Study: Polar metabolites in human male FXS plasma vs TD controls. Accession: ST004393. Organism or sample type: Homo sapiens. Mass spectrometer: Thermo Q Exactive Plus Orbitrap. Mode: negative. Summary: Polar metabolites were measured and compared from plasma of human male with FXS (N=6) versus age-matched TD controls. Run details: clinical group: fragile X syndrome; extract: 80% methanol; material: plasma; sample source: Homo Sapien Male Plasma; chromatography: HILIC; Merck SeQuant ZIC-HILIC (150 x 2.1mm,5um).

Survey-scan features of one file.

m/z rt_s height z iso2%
420.021 407 1.6e5 1 8
391.155 407 1.3e5 - -
74.992 407 1.1e5 - -
107.037 407 9.7e4 - -
119.049 407 7.2e4 - -
151.060 408 6.4e5 - -
78.966 408 3.7e5 - -
124.006 408 9.8e4 - -
402.010 408 6.8e4 1 -
242.041 408 6.8e4 - -
359.145 408 6.6e4 - -
413.999 409 1.1e5 - -
401.966 409 6.9e4 - -
165.040 410 6.2e5 - -
341.109 410 3.3e5 - -
202.048 410 2.8e5 - -
232.028 410 1.8e5 - -
165.018 410 1.7e5 - -
79.956 410 9.9e4 - -
139.039 410 6.8e4 - -
138.055 410 6.6e4 - -
157.086 411 1.1e5 - -
203.103 411 9.3e4 - -
168.049 411 6.6e4 - -
149.994 411 6.4e4 - -
172.949 413 9.8e4 - -
133.051 414 6.6e5 - -
121.040 414 6.5e5 - -
150.030 414 1.9e5 - -
139.050 414 1.7e5 - -
154.061 414 1.7e5 - -
205.072 414 1.4e5 - -
203.093 414 1.4e5 - -
211.073 414 1.4e5 - -
135.067 414 1.3e5 - -
146.054 414 1.3e5 - -
162.077 414 1.2e5 - -
215.093 414 1.1e5 - -
148.062 414 1.1e5 - -
162.030 414 1.0e5 - -
141.066 414 1.0e5 - -
142.040 414 9.7e4 - -
151.039 414 9.3e4 - -
178.072 414 8.4e4 - -
189.040 414 7.9e4 - -
89.036 414 7.8e4 - -
100.003 414 7.5e4 - -
137.071 414 7.3e4 - -
150.041 414 6.9e4 - -
218.068 414 6.8e4 - -
217.072 414 6.6e4 - -
172.062 416 3.8e5 - -
196.062 416 2.1e5 - -
311.902 416 1.9e5 - -
165.077 416 1.6e5 - -
164.082 416 1.2e5 - -
203.057 416 1.0e5 - -
137.023 416 8.7e4 - -
107.049 416 6.5e4 - -
155.946 417 6.6e5 - -
156.943 417 4.5e5 - -
293.891 417 2.9e5 1 19
406.903 417 2.9e5 1 -
312.899 417 1.4e5 - -
109.028 417 1.1e5 - -
146.045 417 9.0e4 - -
187.097 417 6.7e4 - -
162.959 417 6.5e4 - -
217.083 418 1.8e5 - -
74.992 418 1.3e5 - -
134.972 418 1.3e5 - -
168.049 418 8.3e4 - -
145.061 418 8.2e4 - -
267.066 418 7.9e4 - -
90.970 420 2.9e5 - -
136.998 420 8.2e4 - -
172.951 420 7.1e4 - -
213.077 420 6.9e4 - -
167.011 421 1.9e5 - -
269.063 421 1.9e5 - -
176.057 421 1.2e5 - -
135.019 421 1.0e5 - -
100.984 421 1.0e5 - -
126.027 421 1.0e5 - -
153.030 421 9.6e4 - -
117.074 421 8.2e4 - -
126.019 421 7.6e4 - -
146.081 421 7.1e4 - -
199.073 421 7.0e4 - -
165.066 421 6.5e4 - -
247.094 422 7.5e4 - -
75.007 423 7.9e5 - -
133.051 423 6.6e5 - -
113.023 423 6.2e5 - -
93.033 423 6.0e5 - -
82.040 423 5.3e5 - -
108.019 423 4.3e5 - -
124.050 423 4.1e5 - -
114.018 423 3.8e5 - -
160.062 423 2.0e5 - -
134.071 423 1.8e5 - -
111.055 423 1.8e5 - -
94.003 423 1.8e5 - -
76.003 423 1.5e5 - -
386.973 423 1.5e5 - -
138.030 423 1.4e5 - -
120.019 423 1.3e5 - -
135.066 423 1.3e5 - -
79.029 423 1.1e5 - -
98.035 423 1.1e5 - -
110.043 423 9.6e4 - -
97.003 423 9.3e4 - -
215.056 423 9.1e4 - -
115.014 423 9.0e4 - -
155.035 423 8.7e4 - -
149.035 423 8.6e4 - -
144.066 423 8.5e4 - -
95.012 423 8.4e4 - -
201.088 423 7.6e4 - -
176.046 423 7.2e4 - -
120.065 424 4.6e5 - -
167.012 424 4.4e5 - -
135.970 424 3.0e5 - -
222.098 424 2.5e5 - -
94.976 424 1.7e5 - -
133.991 424 9.3e4 - -
132.065 424 8.5e4 - -
94.950 424 8.0e4 - -
188.093 424 7.9e4 - -
122.975 426 4.4e5 - -
166.951 426 1.4e5 - -
308.995 426 1.1e5 - -
87.019 426 1.1e5 - -
144.029 426 7.6e4 - -
278.070 426 1.0e5 1 -
303.058 427 3.8e5 1 -
80.915 427 3.4e5 - -
287.052 427 2.1e5 1 -
112.998 427 1.5e5 - -
238.007 427 1.1e5 - -
166.999 427 9.4e4 - -
228.995 427 7.4e4 - -
173.008 427 7.4e4 - -
183.034 427 6.8e4 - -
139.039 427 6.7e4 - -
307.006 427 6.5e4 - -
297.022 427 9.0e4 - -
78.917 428 6.6e5 - -
166.012 428 6.4e5 - -
181.000 428 4.4e5 - -
165.005 428 4.0e5 - -
239.003 428 3.4e5 - -
183.015 428 2.6e5 - -
139.025 428 2.3e5 - -
173.092 428 2.2e5 - -
103.002 428 1.5e5 - -
103.998 428 1.1e5 - -
134.017 428 9.7e4 - -
143.070 428 8.6e4 - -
127.039 428 8.0e4 - -
207.000 428 7.8e4 - -
112.014 428 7.0e4 - -
236.077 428 6.8e4 - -
316.981 429 1.3e5 1 -
124.014 430 4.3e5 - -
96.019 430 9.4e4 - -
199.010 430 8.6e4 - -
123.901 430 7.7e4 - -
146.045 430 7.6e4 - -
493.213 431 1.3e5 1 -
89.036 431 7.6e4 - -
479.197 431 1.4e5 1 -
102.055 433 7.4e5 - -
80.964 433 6.4e5 - -
189.002 433 5.2e5 - -
547.042 433 1.6e5 - -
222.978 433 7.1e4 - -
167.027 434 5.4e5 - -
167.013 434 5.2e5 - -
133.051 434 3.7e5 - -
96.055 434 1.5e5 - -
94.992 434 1.3e5 - -
167.033 434 1.2e5 - -
167.005 434 1.1e5 - -
541.025 434 7.0e4 1 -
95.013 434 6.6e4 - -
255.822 437 5.5e5 - -
257.819 437 5.5e5 - -
259.816 437 2.5e5 - -
228.089 437 2.2e5 - -
142.916 437 2.1e5 - -
140.918 437 1.9e5 - -
174.066 437 1.9e5 - -
94.982 437 1.5e5 - -
255.100 437 1.3e5 - -
297.823 437 1.0e5 - -
98.035 437 1.0e5 - -
147.055 437 8.8e4 - -
227.068 437 8.2e4 - -
117.054 437 7.4e4 - -
